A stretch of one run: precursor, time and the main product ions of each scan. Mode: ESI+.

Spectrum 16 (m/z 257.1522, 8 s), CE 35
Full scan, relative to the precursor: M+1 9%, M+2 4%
<mz>212.095</mz>
<rel>1.000</rel>

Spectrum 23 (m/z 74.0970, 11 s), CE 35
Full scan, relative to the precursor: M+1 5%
<mz>74.061 74.097 74.114</mz>
<rel>0.033 1.000 0.026</rel>

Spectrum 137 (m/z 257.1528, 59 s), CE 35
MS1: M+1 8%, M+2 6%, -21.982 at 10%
<mz>194.118 194.137 212.095 240.143</mz>
<rel>0.041 0.059 1.000 0.028</rel>

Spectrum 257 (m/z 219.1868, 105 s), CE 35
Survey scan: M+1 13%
<mz>219.092 219.141 219.187 219.222 219.272</mz>
<rel>0.010 0.008 1.000 0.015 0.012</rel>

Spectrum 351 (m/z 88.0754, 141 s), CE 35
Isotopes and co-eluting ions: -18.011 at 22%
<mz>72.082</mz>
<rel>1.000</rel>

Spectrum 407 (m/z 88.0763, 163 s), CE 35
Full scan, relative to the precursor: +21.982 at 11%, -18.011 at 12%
<mz>50.941 51.447 51.773 62.125 70.809 72.082</mz>
<rel>0.094 0.090 0.098 0.096 0.111 1.000</rel>

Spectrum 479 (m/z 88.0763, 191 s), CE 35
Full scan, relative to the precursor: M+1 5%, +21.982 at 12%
<mz>63.012 66.210 72.081</mz>
<rel>0.112 0.123 1.000</rel>

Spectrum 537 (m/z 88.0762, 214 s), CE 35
<mz>61.946 70.084 71.057 72.081</mz>
<rel>0.115 0.133 0.139 1.000</rel>

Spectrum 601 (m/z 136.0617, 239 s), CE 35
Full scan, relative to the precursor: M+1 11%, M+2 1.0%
<mz>119.035 136.062</mz>
<rel>0.009 1.000</rel>

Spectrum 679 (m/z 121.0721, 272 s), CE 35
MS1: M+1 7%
<mz>61.040 63.045 100.025 118.036</mz>
<rel>0.160 0.205 1.000 0.625</rel>

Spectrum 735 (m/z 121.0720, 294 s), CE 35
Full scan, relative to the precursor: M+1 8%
<mz>61.040</mz>
<rel>1.000</rel>

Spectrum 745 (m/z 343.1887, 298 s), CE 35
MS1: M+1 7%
<mz>194.085 212.095</mz>
<rel>0.022 1.000</rel>

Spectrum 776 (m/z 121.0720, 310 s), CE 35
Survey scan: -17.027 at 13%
<mz>82.014 89.025 100.025 118.035</mz>
<rel>0.129 0.104 0.799 1.000</rel>

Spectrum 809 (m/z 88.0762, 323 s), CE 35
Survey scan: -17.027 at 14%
<mz>66.117 70.906 71.063 72.082 73.588</mz>
<rel>0.098 0.080 0.086 1.000 0.095</rel>

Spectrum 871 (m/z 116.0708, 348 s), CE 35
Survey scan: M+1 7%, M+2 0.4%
<mz>70.066 116.071</mz>
<rel>1.000 0.465</rel>

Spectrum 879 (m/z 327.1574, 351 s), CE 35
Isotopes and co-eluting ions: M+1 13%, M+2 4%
<mz>212.095</mz>
<rel>1.000</rel>

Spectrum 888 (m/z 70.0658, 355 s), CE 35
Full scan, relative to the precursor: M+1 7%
<mz>68.050 70.066</mz>
<rel>0.015 1.000</rel>

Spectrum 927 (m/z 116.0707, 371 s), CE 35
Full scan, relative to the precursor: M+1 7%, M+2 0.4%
<mz>70.066 116.071</mz>
<rel>1.000 0.473</rel>

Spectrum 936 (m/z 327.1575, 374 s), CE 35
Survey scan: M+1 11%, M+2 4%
<mz>212.095</mz>
<rel>1.000</rel>

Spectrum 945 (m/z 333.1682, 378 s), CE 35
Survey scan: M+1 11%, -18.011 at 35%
<mz>212.095</mz>
<rel>1.000</rel>

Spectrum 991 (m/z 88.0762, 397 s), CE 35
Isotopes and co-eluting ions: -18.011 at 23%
<mz>51.643 53.237 62.270 63.581 65.473 72.081</mz>
<rel>0.134 0.110 0.129 0.138 0.194 1.000</rel>

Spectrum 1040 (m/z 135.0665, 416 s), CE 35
<mz>55.943 61.896 91.055 125.891</mz>
<rel>0.701 0.788 1.000 0.740</rel>

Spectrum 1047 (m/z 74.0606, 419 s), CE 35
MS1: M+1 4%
<mz>50.081 50.187 51.013 61.367 62.773 63.247 65.220</mz>
<rel>0.775 1.000 0.718 0.792 0.912 0.785 0.806</rel>

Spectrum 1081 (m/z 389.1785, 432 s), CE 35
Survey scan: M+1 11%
<mz>86.097 104.107 125.000 184.073 258.110</mz>
<rel>0.035 1.000 0.044 0.073 0.429</rel>

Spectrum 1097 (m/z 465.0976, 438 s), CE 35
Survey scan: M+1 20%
<mz>90.055 126.022 215.069 251.036</mz>
<rel>0.565 1.000 0.022 0.073</rel>

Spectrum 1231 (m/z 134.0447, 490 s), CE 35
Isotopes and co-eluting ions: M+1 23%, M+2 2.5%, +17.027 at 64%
<mz>74.024 87.055 88.040 116.034 134.045</mz>
<rel>1.000 0.025 0.925 0.153 0.125</rel>

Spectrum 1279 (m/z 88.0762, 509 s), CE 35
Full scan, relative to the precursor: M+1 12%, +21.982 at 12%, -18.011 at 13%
<mz>52.820 55.172 64.666 66.615 72.081 78.230 79.904</mz>
<rel>0.119 0.115 0.127 0.120 1.000 0.150 0.136</rel>

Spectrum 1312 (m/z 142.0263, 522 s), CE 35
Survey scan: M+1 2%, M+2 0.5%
<mz>50.387 109.490 142.026</mz>
<rel>0.062 0.085 1.000</rel>

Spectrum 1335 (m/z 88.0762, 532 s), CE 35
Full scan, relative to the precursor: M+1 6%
<mz>58.663 72.062 72.081 73.242</mz>
<rel>0.148 0.157 1.000 0.165</rel>

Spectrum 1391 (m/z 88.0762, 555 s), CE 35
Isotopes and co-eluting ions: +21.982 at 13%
<mz>72.082</mz>
<rel>1.000</rel>

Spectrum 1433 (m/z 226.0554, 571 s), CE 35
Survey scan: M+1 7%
<mz>59.216 59.776 63.354 70.182 72.402 95.393 180.102</mz>
<rel>0.598 0.594 0.721 0.696 0.729 0.697 1.000</rel>

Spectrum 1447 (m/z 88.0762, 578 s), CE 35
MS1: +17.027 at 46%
<mz>52.184 53.918 72.082 77.847 81.914</mz>
<rel>0.158 0.145 1.000 0.152 0.165</rel>

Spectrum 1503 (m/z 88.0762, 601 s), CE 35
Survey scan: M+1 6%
<mz>51.306 56.308 57.443 58.528 63.351 72.081 72.582 82.236</mz>
<rel>0.187 0.140 0.123 0.140 0.157 1.000 0.168 0.196</rel>

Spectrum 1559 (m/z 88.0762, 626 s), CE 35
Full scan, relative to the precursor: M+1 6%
<mz>72.081 75.554</mz>
<rel>1.000 0.146</rel>

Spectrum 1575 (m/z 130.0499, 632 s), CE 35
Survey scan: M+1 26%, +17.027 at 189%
<mz>86.061 86.097 87.957 90.056 125.110</mz>
<rel>0.332 1.000 0.295 0.548 0.265</rel>

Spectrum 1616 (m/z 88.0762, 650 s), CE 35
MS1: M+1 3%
<mz>57.557 61.692 72.081 73.578</mz>
<rel>0.159 0.146 1.000 0.158</rel>

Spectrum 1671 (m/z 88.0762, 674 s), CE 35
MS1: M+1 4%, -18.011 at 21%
<mz>54.528 58.669 63.002 63.508 64.663 65.100 67.124 71.201 72.081 74.312 83.329 83.472 84.749</mz>
<rel>0.177 0.181 0.177 0.162 0.178 0.168 0.168 0.198 1.000 0.201 0.174 0.191 0.202</rel>

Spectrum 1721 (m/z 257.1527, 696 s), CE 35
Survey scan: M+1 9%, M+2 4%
<mz>212.095</mz>
<rel>1.000</rel>

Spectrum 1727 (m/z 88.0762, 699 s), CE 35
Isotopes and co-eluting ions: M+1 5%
<mz>50.182 50.630 61.878 63.744 72.081</mz>
<rel>0.136 0.177 0.142 0.169 1.000</rel>

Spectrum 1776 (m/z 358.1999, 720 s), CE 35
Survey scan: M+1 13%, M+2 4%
<mz>212.095</mz>
<rel>1.000</rel>

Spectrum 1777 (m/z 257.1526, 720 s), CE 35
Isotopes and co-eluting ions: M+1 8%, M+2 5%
<mz>212.095</mz>
<rel>1.000</rel>

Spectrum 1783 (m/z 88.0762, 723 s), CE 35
<mz>51.654 55.844 71.154 72.082 80.909</mz>
<rel>0.172 0.183 0.172 1.000 0.190</rel>

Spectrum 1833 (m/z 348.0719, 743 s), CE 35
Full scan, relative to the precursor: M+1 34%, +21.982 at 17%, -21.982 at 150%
<mz>50.532 63.559 65.746 70.786 75.726 91.287 238.052</mz>
<rel>0.310 0.396 0.406 0.464 0.407 0.832 1.000</rel>

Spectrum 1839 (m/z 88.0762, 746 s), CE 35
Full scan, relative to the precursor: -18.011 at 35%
<mz>50.351 50.518 50.843 52.797 60.054 64.564 65.440 68.893 72.082</mz>
<rel>0.187 0.189 0.167 0.200 0.201 0.216 0.181 0.234 1.000</rel>

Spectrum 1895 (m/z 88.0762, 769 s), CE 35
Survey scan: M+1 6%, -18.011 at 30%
<mz>54.832 56.535 57.383 63.632 68.973 72.081</mz>
<rel>0.121 0.137 0.140 0.173 0.147 1.000</rel>

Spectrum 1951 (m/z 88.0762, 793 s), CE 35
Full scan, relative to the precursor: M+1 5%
<mz>70.913 72.081 74.064 83.995</mz>
<rel>0.155 1.000 0.144 0.156</rel>

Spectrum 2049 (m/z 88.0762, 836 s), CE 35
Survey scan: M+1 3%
<mz>53.682 54.878 64.508 72.082 74.933 86.421</mz>
<rel>0.217 0.225 0.232 1.000 0.228 0.213</rel>

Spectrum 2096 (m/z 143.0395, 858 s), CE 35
<mz>60.987 78.998 97.008 97.101 98.060 102.013 105.111 115.976 120.024 143.039</mz>
<rel>0.025 0.029 0.134 0.034 0.034 0.032 0.024 0.023 1.000 0.037</rel>

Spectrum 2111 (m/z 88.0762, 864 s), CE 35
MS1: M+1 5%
<mz>51.121 52.200 52.241 52.949 61.984 72.082</mz>
<rel>0.159 0.199 0.200 0.178 0.186 1.000</rel>

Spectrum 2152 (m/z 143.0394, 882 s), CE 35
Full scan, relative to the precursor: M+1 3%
<mz>78.997 92.001 97.008 98.061 102.013 120.024 121.857 124.938 143.040</mz>
<rel>0.032 0.021 0.161 0.047 0.033 1.000 0.023 0.041 0.040</rel>

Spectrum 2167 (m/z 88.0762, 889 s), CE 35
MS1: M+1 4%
<mz>66.013 72.081 75.064</mz>
<rel>0.146 1.000 0.129</rel>

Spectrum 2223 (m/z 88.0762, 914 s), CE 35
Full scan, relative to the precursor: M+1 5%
<mz>50.631 56.649 64.149 72.082 75.345 75.742</mz>
<rel>0.130 0.109 0.168 1.000 0.135 0.130</rel>

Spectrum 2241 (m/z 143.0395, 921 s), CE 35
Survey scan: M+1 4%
<mz>97.008 102.013 120.024 124.938 143.040</mz>
<rel>0.148 0.021 1.000 0.028 0.029</rel>

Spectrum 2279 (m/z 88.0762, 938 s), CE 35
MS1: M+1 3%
<mz>57.305 67.375 72.082 77.382</mz>
<rel>0.156 0.156 1.000 0.154</rel>

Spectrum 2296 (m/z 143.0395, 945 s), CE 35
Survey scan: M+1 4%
<mz>78.997 81.032 97.008 98.061 102.014 120.024 120.060 124.938 134.140 143.040</mz>
<rel>0.025 0.020 0.142 0.031 0.033 1.000 0.025 0.028 0.020 0.036</rel>

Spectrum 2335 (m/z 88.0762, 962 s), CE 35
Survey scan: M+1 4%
<mz>59.140 65.529 72.082</mz>
<rel>0.163 0.192 1.000</rel>

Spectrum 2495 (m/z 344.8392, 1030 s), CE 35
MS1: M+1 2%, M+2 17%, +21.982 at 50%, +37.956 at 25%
<mz>144.928 160.901 176.875</mz>
<rel>0.040 0.863 1.000</rel>

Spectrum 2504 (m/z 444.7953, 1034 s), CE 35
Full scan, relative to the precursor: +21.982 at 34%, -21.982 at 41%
<mz>77.968 158.132 160.901 176.875 282.834 361.226</mz>
<rel>0.032 0.031 0.242 1.000 0.037 0.034</rel>

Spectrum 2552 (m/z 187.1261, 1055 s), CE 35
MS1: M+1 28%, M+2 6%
<mz>50.971 68.042 83.086 88.022 146.927 187.127</mz>
<rel>0.167 0.150 0.279 1.000 0.330 0.614</rel>

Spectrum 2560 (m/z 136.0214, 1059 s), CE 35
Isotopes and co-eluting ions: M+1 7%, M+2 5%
<mz>51.155 70.173 91.288 136.022</mz>
<rel>0.031 0.047 0.050 1.000</rel>

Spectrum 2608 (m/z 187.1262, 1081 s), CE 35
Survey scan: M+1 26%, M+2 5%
<mz>83.086 86.997 88.022 112.981 117.098 128.954 146.926 163.828 187.127</mz>
<rel>0.342 0.138 0.773 0.211 0.150 1.000 0.307 0.136 0.322</rel>

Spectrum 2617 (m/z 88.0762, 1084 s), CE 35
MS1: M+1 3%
<mz>59.185 60.376 70.066 88.076</mz>
<rel>0.023 0.026 0.213 1.000</rel>

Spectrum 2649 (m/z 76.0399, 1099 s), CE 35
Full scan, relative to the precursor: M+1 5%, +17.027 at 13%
<mz>54.249 70.713</mz>
<rel>1.000 0.907</rel>

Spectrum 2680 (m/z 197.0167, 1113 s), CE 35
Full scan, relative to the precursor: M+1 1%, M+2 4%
<mz>132.966 150.977 155.990 174.001 174.985 192.013</mz>
<rel>0.073 0.113 0.046 1.000 0.869 0.075</rel>

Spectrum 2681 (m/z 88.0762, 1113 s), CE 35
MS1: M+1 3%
<mz>61.734 67.403 68.786 72.081 79.249 79.283</mz>
<rel>0.176 0.136 0.132 1.000 0.185 0.196</rel>

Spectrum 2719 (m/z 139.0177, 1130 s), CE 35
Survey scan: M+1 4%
<mz>54.989 56.966 66.916 97.992 111.056 121.041</mz>
<rel>0.059 1.000 0.060 0.148 0.090 0.092</rel>

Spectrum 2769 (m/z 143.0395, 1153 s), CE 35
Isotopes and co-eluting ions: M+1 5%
<mz>78.998 97.008 102.013 120.024 143.040</mz>
<rel>0.026 0.142 0.043 1.000 0.048</rel>

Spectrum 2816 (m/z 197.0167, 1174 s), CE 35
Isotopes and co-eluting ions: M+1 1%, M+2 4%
<mz>59.888 69.052 107.929 150.977 168.794 174.001 174.985 192.012</mz>
<rel>0.032 0.037 0.037 0.105 0.035 0.924 1.000 0.070</rel>

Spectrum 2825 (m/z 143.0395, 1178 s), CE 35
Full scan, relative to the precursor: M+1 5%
<mz>83.086 97.008 97.102 102.014 119.994 120.024 143.040</mz>
<rel>0.023 0.154 0.024 0.046 0.021 1.000 0.030</rel>

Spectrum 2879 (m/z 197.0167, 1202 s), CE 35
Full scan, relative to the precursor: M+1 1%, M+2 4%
<mz>132.967 150.977 156.975 168.987 174.001 174.985 192.012</mz>
<rel>0.063 0.078 0.062 0.052 1.000 0.910 0.053</rel>

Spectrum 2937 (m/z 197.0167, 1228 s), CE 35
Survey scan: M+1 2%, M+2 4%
<mz>50.020 64.915 70.983 132.966 150.976 167.203 174.001 174.985 192.012</mz>
<rel>0.028 0.030 0.028 0.062 0.097 0.040 0.891 1.000 0.104</rel>

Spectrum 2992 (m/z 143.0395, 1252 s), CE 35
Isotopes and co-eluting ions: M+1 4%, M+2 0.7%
<mz>78.998 83.086 97.008 98.061 102.014 120.024 143.041</mz>
<rel>0.027 0.021 0.145 0.021 0.036 1.000 0.022</rel>

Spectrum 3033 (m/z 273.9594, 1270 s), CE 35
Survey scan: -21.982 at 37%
<mz>226.069 228.175 239.098 256.932 260.980</mz>
<rel>0.749 1.000 0.763 0.952 0.839</rel>

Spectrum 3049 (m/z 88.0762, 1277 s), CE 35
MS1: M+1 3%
<mz>58.548 71.011 72.081 73.085 81.678 82.253 82.578</mz>
<rel>0.150 0.168 1.000 0.218 0.182 0.158 0.172</rel>

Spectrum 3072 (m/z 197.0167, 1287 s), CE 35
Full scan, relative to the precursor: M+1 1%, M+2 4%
<mz>50.961 95.953 97.852 123.842 132.966 150.976 155.990 156.974 168.988 174.001 174.985 192.012</mz>
<rel>0.032 0.029 0.034 0.037 0.085 0.165 0.063 0.034 0.043 0.908 1.000 0.093</rel>

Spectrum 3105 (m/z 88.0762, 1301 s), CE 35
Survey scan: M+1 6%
<mz>52.946 72.078 72.081 73.085</mz>
<rel>0.145 0.184 1.000 0.339</rel>

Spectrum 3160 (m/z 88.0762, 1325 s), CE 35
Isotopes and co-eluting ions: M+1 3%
<mz>67.664 71.227 72.081 73.085 74.058</mz>
<rel>0.151 0.132 1.000 0.184 0.199</rel>

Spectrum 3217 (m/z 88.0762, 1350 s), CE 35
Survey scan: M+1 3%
<mz>51.717 57.198 58.965 72.081</mz>
<rel>0.225 0.186 0.185 1.000</rel>

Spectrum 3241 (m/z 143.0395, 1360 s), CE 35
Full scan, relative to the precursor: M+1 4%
<mz>51.079 57.929 64.898 78.998 83.086 91.032 97.008 97.101 107.978 120.024</mz>
<rel>0.033 0.044 0.036 0.056 0.045 0.041 0.176 0.049 0.039 1.000</rel>

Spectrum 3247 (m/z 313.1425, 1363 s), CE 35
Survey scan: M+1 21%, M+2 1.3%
<mz>91.030 91.055 149.023 176.026 176.107 193.134 239.140 243.151</mz>
<rel>0.021 1.000 0.445 0.031 0.026 0.063 0.027 0.026</rel>

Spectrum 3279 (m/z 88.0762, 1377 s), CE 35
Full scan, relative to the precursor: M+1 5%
<mz>72.082 84.437</mz>
<rel>1.000 0.149</rel>

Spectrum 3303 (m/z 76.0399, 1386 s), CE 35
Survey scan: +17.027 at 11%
<mz>59.483</mz>
<rel>1.000</rel>

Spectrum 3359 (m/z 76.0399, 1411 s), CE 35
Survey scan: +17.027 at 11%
<mz>67.812 68.588</mz>
<rel>1.000 0.997</rel>

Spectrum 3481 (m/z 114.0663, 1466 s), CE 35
<mz>86.072 114.066</mz>
<rel>0.094 1.000</rel>

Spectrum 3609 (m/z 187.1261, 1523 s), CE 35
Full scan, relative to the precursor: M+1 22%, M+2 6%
<mz>83.086 88.022 141.091 142.068 187.125</mz>
<rel>0.184 1.000 0.174 0.157 0.667</rel>

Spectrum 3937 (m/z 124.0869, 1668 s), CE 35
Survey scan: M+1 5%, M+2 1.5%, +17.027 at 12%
<mz>83.061 124.087</mz>
<rel>0.036 1.000</rel>

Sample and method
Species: Mus musculus
MS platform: Thermo Q Exactive Orbitrap
Sample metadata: genotype: wild type dam; material: fetal brain; health: normal pregnancy (euglycemic); time: embryonic day 10; treatment: 13C-glucose infusion of dam for 3 hours; chromatography: HILIC; SeQuant ZIC-HILIC (150 x 2.1mm,5um)
Dataset: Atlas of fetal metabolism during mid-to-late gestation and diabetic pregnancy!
